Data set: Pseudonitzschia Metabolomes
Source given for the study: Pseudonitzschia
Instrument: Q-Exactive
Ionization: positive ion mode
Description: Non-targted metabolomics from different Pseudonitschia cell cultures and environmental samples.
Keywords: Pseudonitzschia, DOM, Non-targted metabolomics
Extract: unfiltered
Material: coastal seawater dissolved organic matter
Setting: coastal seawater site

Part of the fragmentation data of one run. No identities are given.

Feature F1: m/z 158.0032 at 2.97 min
peak 78.997 / 136 | peak 97.008 / 470 | peak 106.992 / 586 | peak 125.002 / 999

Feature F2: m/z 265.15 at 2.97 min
peak 120.058 / 32 | peak 120.081 / 999 | peak 138.103 / 37 | peak 174.092 / 33 | peak 194.966 / 57 | peak 219.150 / 35 | peak 222.962 / 77 | peak 223.965 / 104 | peak 229.134 / 80 | peak 247.109 / 62 | peak 247.144 / 112

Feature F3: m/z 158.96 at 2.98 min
peak 78.997 / 84 | peak 97.008 / 561 | peak 106.992 / 379 | peak 107.995 / 114 | peak 125.003 / 999 | peak 125.961 / 39 | peak 126.006 / 318 | peak 128.951 / 119 | peak 135.945 / 60 | peak 146.961 / 107 | peak 153.956 / 53

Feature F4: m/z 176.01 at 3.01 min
peak 78.997 / 52 | peak 97.008 / 265 | peak 106.992 / 412 | peak 125.003 / 999 | peak 148.018 / 48 | peak 158.003 / 236 | peak 176.013 / 144

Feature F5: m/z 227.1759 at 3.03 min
peak 83.086 / 42 | peak 100.112 / 999 | peak 209.165 / 311 | peak 227.176 / 432

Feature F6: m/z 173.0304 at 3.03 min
peak 97.008 / 32 | peak 99.003 / 113 | peak 122.019 / 640 | peak 132.004 / 200 | peak 150.014 / 999

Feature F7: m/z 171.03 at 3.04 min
peak 78.997 / 92 | peak 97.008 / 747 | peak 120.024 / 440 | peak 130.008 / 571 | peak 148.019 / 999

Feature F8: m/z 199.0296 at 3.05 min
peak 78.997 / 42 | peak 97.008 / 185 | peak 106.992 / 419 | peak 125.003 / 999 | peak 158.003 / 448 | peak 176.013 / 285

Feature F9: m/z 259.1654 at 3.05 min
peak 93.070 / 40 | peak 100.076 / 49 | peak 107.049 / 38 | peak 107.086 / 35 | peak 111.044 / 61 | peak 114.092 / 999 | peak 128.071 / 96 | peak 214.144 / 88 | peak 215.050 / 48 | peak 224.129 / 41 | peak 231.113 / 55 | peak 241.066 / 56 | peak 242.139 / 131 | peak 247.958 / 51 | peak 256.965 / 47

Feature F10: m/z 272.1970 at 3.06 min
peak 83.086 / 363 | peak 100.076 / 42 | peak 100.112 / 127 | peak 128.071 / 58 | peak 128.107 / 999 | peak 145.134 / 160 | peak 209.165 / 59 | peak 227.176 / 299 | peak 237.160 / 32 | peak 255.171 / 979 | peak 272.197 / 203

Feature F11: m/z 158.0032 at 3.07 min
peak 78.997 / 129 | peak 97.008 / 450 | peak 106.992 / 573 | peak 125.002 / 999

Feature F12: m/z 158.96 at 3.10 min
peak 78.997 / 95 | peak 97.008 / 556 | peak 106.992 / 385 | peak 107.995 / 118 | peak 125.003 / 999 | peak 125.961 / 38 | peak 126.006 / 315 | peak 128.951 / 113 | peak 135.945 / 57 | peak 146.961 / 98 | peak 153.956 / 50

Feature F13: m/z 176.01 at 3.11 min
peak 78.997 / 51 | peak 97.008 / 265 | peak 106.992 / 420 | peak 125.003 / 999 | peak 148.019 / 50 | peak 158.003 / 234 | peak 176.013 / 140

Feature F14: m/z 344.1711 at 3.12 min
peak 108.081 / 50 | peak 140.071 / 44 | peak 161.097 / 46 | peak 166.087 / 54 | peak 173.096 / 48 | peak 174.128 / 59 | peak 175.112 / 51 | peak 185.096 / 46 | peak 202.123 / 348 | peak 203.107 / 76 | peak 206.118 / 87 | peak 214.107 / 141 | peak 220.134 / 109 | peak 230.118 / 91 | peak 246.131 / 60 | peak 248.128 / 185 | peak 262.144 / 283 | peak 266.139 / 210 | peak 276.123 / 74 | peak 280.155 / 459 | peak 308.149 / 152 | peak 326.160 / 999

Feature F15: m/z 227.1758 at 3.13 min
peak 83.086 / 45 | peak 100.112 / 999 | peak 209.165 / 306 | peak 227.176 / 502

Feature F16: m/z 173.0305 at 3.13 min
peak 99.003 / 113 | peak 122.019 / 634 | peak 132.004 / 189 | peak 149.941 / 52 | peak 150.014 / 999

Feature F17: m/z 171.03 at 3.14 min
peak 78.997 / 85 | peak 97.008 / 749 | peak 102.013 / 32 | peak 120.024 / 439 | peak 130.008 / 559 | peak 148.019 / 999

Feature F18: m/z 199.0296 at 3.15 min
peak 78.997 / 39 | peak 97.008 / 187 | peak 106.992 / 423 | peak 125.003 / 999 | peak 158.003 / 459 | peak 176.014 / 287

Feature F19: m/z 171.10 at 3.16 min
peak 78.997 / 111 | peak 97.008 / 850 | peak 102.013 / 36 | peak 120.024 / 480 | peak 130.008 / 559 | peak 148.019 / 999 | peak 171.100 / 60

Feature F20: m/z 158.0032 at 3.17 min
peak 78.997 / 126 | peak 97.008 / 442 | peak 106.992 / 559 | peak 125.002 / 999

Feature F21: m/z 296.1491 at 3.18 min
peak 80.050 / 24 | peak 93.070 / 34 | peak 105.070 / 56 | peak 107.086 / 47 | peak 121.101 / 148 | peak 132.081 / 50 | peak 133.065 / 38 | peak 149.096 / 326 | peak 160.076 / 36 | peak 165.091 / 195 | peak 178.086 / 42 | peak 190.123 / 30 | peak 191.107 / 108 | peak 192.102 / 99 | peak 208.133 / 123 | peak 223.133 / 46 | peak 232.134 / 34 | peak 238.108 / 114 | peak 250.144 / 306 | peak 254.139 / 38 | peak 273.091 / 47 | peak 296.149 / 999

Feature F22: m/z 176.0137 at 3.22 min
peak 78.997 / 53 | peak 97.008 / 265 | peak 106.992 / 412 | peak 125.003 / 999 | peak 148.019 / 49 | peak 158.003 / 229 | peak 176.014 / 142

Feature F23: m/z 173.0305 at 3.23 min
peak 97.008 / 31 | peak 99.003 / 112 | peak 122.019 / 627 | peak 132.004 / 194 | peak 150.014 / 999

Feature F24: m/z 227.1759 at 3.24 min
peak 83.086 / 44 | peak 100.112 / 999 | peak 209.165 / 321 | peak 227.176 / 432

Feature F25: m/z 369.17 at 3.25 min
peak 121.008 / 88 | peak 123.023 / 126 | peak 131.028 / 34 | peak 137.039 / 55 | peak 147.023 / 83 | peak 149.039 / 150 | peak 193.065 / 999 | peak 219.081 / 76 | peak 263.107 / 309 | peak 351.160 / 715 | peak 369.171 / 52

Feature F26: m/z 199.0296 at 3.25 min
peak 78.997 / 41 | peak 97.008 / 185 | peak 106.992 / 413 | peak 125.003 / 999 | peak 158.003 / 437 | peak 176.014 / 271

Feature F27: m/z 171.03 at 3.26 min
peak 78.997 / 100 | peak 97.008 / 799 | peak 102.013 / 34 | peak 120.024 / 472 | peak 130.008 / 582 | peak 148.019 / 999

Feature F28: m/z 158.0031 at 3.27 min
peak 78.997 / 144 | peak 97.008 / 446 | peak 106.992 / 562 | peak 125.002 / 999

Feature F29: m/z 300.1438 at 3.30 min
peak 107.086 / 43 | peak 109.101 / 76 | peak 135.081 / 48 | peak 145.101 / 61 | peak 147.117 / 53 | peak 159.081 / 38 | peak 163.112 / 39 | peak 173.096 / 96 | peak 176.107 / 40 | peak 190.123 / 150 | peak 191.107 / 56 | peak 200.107 / 46 | peak 201.091 / 72 | peak 208.097 / 62 | peak 208.134 / 111 | peak 218.118 / 223 | peak 219.102 / 37 | peak 236.128 / 999 | peak 254.139 / 185 | peak 264.123 / 110 | peak 264.160 / 49 | peak 282.133 / 173

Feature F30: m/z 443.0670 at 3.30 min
peak 185.092 / 524 | peak 186.100 / 83 | peak 198.100 / 90 | peak 198.962 / 452 | peak 200.116 / 35 | peak 213.088 / 31 | peak 230.090 / 62 | peak 244.106 / 288 | peak 245.114 / 999 | peak 315.155 / 66 | peak 425.103 / 36 | peak 443.066 / 360

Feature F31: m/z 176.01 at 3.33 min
peak 78.997 / 50 | peak 97.008 / 258 | peak 106.992 / 410 | peak 125.003 / 999 | peak 148.019 / 49 | peak 158.003 / 230 | peak 176.013 / 145

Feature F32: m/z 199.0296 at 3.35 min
peak 78.997 / 44 | peak 97.008 / 187 | peak 106.992 / 424 | peak 125.003 / 999 | peak 158.003 / 448 | peak 176.014 / 283

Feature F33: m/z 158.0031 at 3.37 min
peak 78.997 / 126 | peak 97.008 / 441 | peak 106.992 / 555 | peak 125.002 / 999

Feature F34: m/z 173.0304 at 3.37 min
peak 97.008 / 32 | peak 99.003 / 113 | peak 122.019 / 648 | peak 132.004 / 197 | peak 150.014 / 999

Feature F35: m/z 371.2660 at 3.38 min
peak 100.076 / 54 | peak 100.112 / 147 | peak 111.044 / 78 | peak 128.071 / 179 | peak 140.071 / 55 | peak 182.154 / 240 | peak 209.165 / 97 | peak 210.149 / 999 | peak 227.176 / 234 | peak 228.160 / 65 | peak 244.202 / 194 | peak 336.228 / 92 | peak 337.212 / 337 | peak 354.239 / 407 | peak 371.266 / 250

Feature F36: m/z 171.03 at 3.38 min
peak 78.997 / 94 | peak 97.008 / 777 | peak 102.013 / 34 | peak 120.024 / 451 | peak 130.008 / 573 | peak 148.019 / 999

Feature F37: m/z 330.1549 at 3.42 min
peak 75.044 / 109 | peak 82.029 / 50 | peak 91.054 / 44 | peak 93.070 / 619 | peak 95.049 / 30 | peak 100.039 / 539 | peak 111.081 / 87 | peak 118.050 / 126 | peak 121.101 / 490 | peak 146.045 / 300 | peak 149.096 / 42 | peak 164.056 / 999

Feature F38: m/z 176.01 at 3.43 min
peak 78.997 / 50 | peak 97.008 / 257 | peak 106.992 / 401 | peak 125.003 / 999 | peak 148.019 / 52 | peak 158.003 / 230 | peak 176.013 / 142

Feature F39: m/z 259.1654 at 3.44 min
peak 100.076 / 999 | peak 111.044 / 65 | peak 114.092 / 45 | peak 115.076 / 254 | peak 128.071 / 117 | peak 132.102 / 55 | peak 164.107 / 161 | peak 166.123 / 59 | peak 192.102 / 626 | peak 210.113 / 313 | peak 213.070 / 162 | peak 214.144 / 171 | peak 242.139 / 540 | peak 242.174 / 45 | peak 259.166 / 75

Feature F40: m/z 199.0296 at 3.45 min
peak 78.997 / 43 | peak 97.008 / 186 | peak 106.992 / 420 | peak 125.003 / 999 | peak 158.003 / 438 | peak 176.013 / 274

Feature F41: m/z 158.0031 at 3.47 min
peak 78.997 / 137 | peak 97.008 / 462 | peak 106.992 / 560 | peak 125.002 / 999

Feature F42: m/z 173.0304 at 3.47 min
peak 97.008 / 30 | peak 99.003 / 112 | peak 122.019 / 638 | peak 132.004 / 196 | peak 149.941 / 48 | peak 150.014 / 999

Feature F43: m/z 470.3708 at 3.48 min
peak 83.086 / 16 | peak 100.112 / 263 | peak 111.044 / 13 | peak 117.139 / 11 | peak 128.071 / 24 | peak 139.087 / 11 | peak 140.071 / 12 | peak 182.154 / 41 | peak 209.165 / 161 | peak 210.149 / 182 | peak 226.192 / 24 | peak 227.176 / 47 | peak 244.202 / 56 | peak 326.280 / 32 | peak 336.228 / 26 | peak 337.213 / 16 | peak 343.308 / 51 | peak 354.239 / 14 | peak 435.334 / 25 | peak 452.359 / 30 | peak 453.344 / 97 | peak 470.371 / 999

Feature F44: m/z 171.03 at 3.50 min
peak 78.997 / 104 | peak 97.008 / 769 | peak 102.013 / 33 | peak 120.024 / 449 | peak 130.008 / 567 | peak 148.019 / 999

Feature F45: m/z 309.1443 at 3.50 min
peak 83.049 / 77 | peak 98.060 / 88 | peak 124.076 / 139 | peak 135.080 / 76 | peak 136.076 / 83 | peak 145.101 / 84 | peak 161.096 / 82 | peak 175.112 / 81 | peak 194.966 / 245 | peak 203.107 / 110 | peak 245.118 / 136 | peak 246.114 / 135 | peak 249.123 / 81 | peak 263.140 / 151 | peak 264.123 / 277 | peak 277.118 / 276 | peak 285.954 / 113 | peak 291.096 / 94 | peak 291.135 / 728 | peak 292.118 / 494 | peak 294.960 / 151 | peak 309.143 / 999

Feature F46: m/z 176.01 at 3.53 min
peak 78.997 / 47 | peak 97.008 / 258 | peak 106.992 / 399 | peak 125.002 / 999 | peak 148.018 / 52 | peak 158.003 / 227 | peak 176.013 / 141

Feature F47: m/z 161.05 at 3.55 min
peak 97.008 / 40 | peak 120.024 / 74 | peak 137.990 / 73 | peak 138.034 / 999 | peak 161.050 / 210

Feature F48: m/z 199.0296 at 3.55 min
peak 78.997 / 41 | peak 97.008 / 184 | peak 106.992 / 418 | peak 125.003 / 999 | peak 158.003 / 447 | peak 176.013 / 275

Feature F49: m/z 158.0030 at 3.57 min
peak 78.997 / 136 | peak 97.008 / 436 | peak 106.992 / 569 | peak 125.002 / 999

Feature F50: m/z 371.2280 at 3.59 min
peak 87.044 / 38 | peak 89.060 / 999 | peak 133.086 / 598 | peak 177.112 / 117 | peak 371.232 / 40

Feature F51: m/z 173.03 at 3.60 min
peak 97.008 / 32 | peak 99.003 / 115 | peak 122.019 / 650 | peak 132.004 / 200 | peak 150.014 / 999

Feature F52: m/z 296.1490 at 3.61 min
peak 94.065 / 153 | peak 121.065 / 33 | peak 132.081 / 46 | peak 164.071 / 87 | peak 178.087 / 600 | peak 206.082 / 59 | peak 224.092 / 999 | peak 296.150 / 215

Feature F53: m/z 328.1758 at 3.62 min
peak 94.065 / 89 | peak 164.071 / 54 | peak 178.087 / 448 | peak 206.082 / 46 | peak 224.092 / 999 | peak 296.149 / 534

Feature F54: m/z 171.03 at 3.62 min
peak 78.997 / 105 | peak 97.008 / 800 | peak 102.013 / 30 | peak 120.024 / 454 | peak 130.008 / 579 | peak 148.019 / 999

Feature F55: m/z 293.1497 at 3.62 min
peak 123.079 / 53 | peak 160.100 / 39 | peak 189.140 / 33 | peak 194.966 / 43 | peak 202.110 / 78 | peak 217.134 / 367 | peak 222.961 / 58 | peak 243.114 / 40 | peak 247.144 / 63 | peak 248.128 / 83 | peak 261.124 / 999 | peak 275.138 / 111 | peak 276.123 / 42 | peak 293.149 / 600

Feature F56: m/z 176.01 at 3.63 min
peak 78.997 / 51 | peak 97.008 / 261 | peak 106.992 / 404 | peak 125.003 / 999 | peak 148.019 / 56 | peak 158.003 / 240 | peak 176.014 / 147

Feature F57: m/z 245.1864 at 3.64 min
peak 86.097 / 999 | peak 132.102 / 46 | peak 217.066 / 37 | peak 227.119 / 35 | peak 245.187 / 45

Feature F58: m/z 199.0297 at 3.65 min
peak 78.997 / 41 | peak 97.008 / 187 | peak 106.992 / 421 | peak 125.003 / 999 | peak 158.003 / 447 | peak 176.014 / 278

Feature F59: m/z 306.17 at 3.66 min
peak 96.081 / 113 | peak 109.065 / 15 | peak 119.086 / 16 | peak 143.086 / 13 | peak 173.060 / 8 | peak 191.071 / 21 | peak 194.966 / 14 | peak 205.086 / 39 | peak 214.088 / 15 | peak 225.161 / 20 | peak 228.103 / 12 | peak 228.139 / 74 | peak 256.133 / 109 | peak 260.165 / 49 | peak 261.136 / 17 | peak 273.136 / 17 | peak 274.144 / 189 | peak 283.045 / 13 | peak 288.125 / 19 | peak 288.160 / 179 | peak 288.192 / 7 | peak 306.170 / 999

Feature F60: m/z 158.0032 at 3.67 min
peak 78.997 / 134 | peak 97.008 / 473 | peak 106.992 / 582 | peak 125.002 / 999

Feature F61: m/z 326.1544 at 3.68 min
peak 95.086 / 70 | peak 123.081 / 32 | peak 151.149 / 33 | peak 201.072 / 37 | peak 215.050 / 38 | peak 217.066 / 100 | peak 219.082 / 64 | peak 227.087 / 34 | peak 229.066 / 46 | peak 233.060 / 30 | peak 241.138 / 32 | peak 247.076 / 45 | peak 257.133 / 110 | peak 275.144 / 138 | peak 285.128 / 999 | peak 302.947 / 81 | peak 303.138 / 660 | peak 308.114 / 32

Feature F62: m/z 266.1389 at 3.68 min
peak 80.050 / 514 | peak 94.065 / 112 | peak 95.086 / 313 | peak 114.055 / 79 | peak 119.086 / 185 | peak 126.055 / 278 | peak 145.101 / 154 | peak 146.097 / 70 | peak 152.071 / 166 | peak 163.075 / 80 | peak 174.128 / 114 | peak 177.091 / 115 | peak 191.107 / 237 | peak 192.102 / 67 | peak 196.962 / 164 | peak 202.123 / 265 | peak 214.973 / 159 | peak 220.134 / 336 | peak 224.959 / 79 | peak 242.967 / 69 | peak 248.128 / 245 | peak 266.139 / 999

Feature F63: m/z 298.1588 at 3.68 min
peak 87.044 / 438 | peak 189.070 / 34 | peak 193.123 / 34 | peak 201.107 / 62 | peak 219.118 / 187 | peak 257.133 / 999 | peak 266.140 / 38 | peak 275.144 / 30 | peak 280.150 / 33 | peak 298.157 / 167
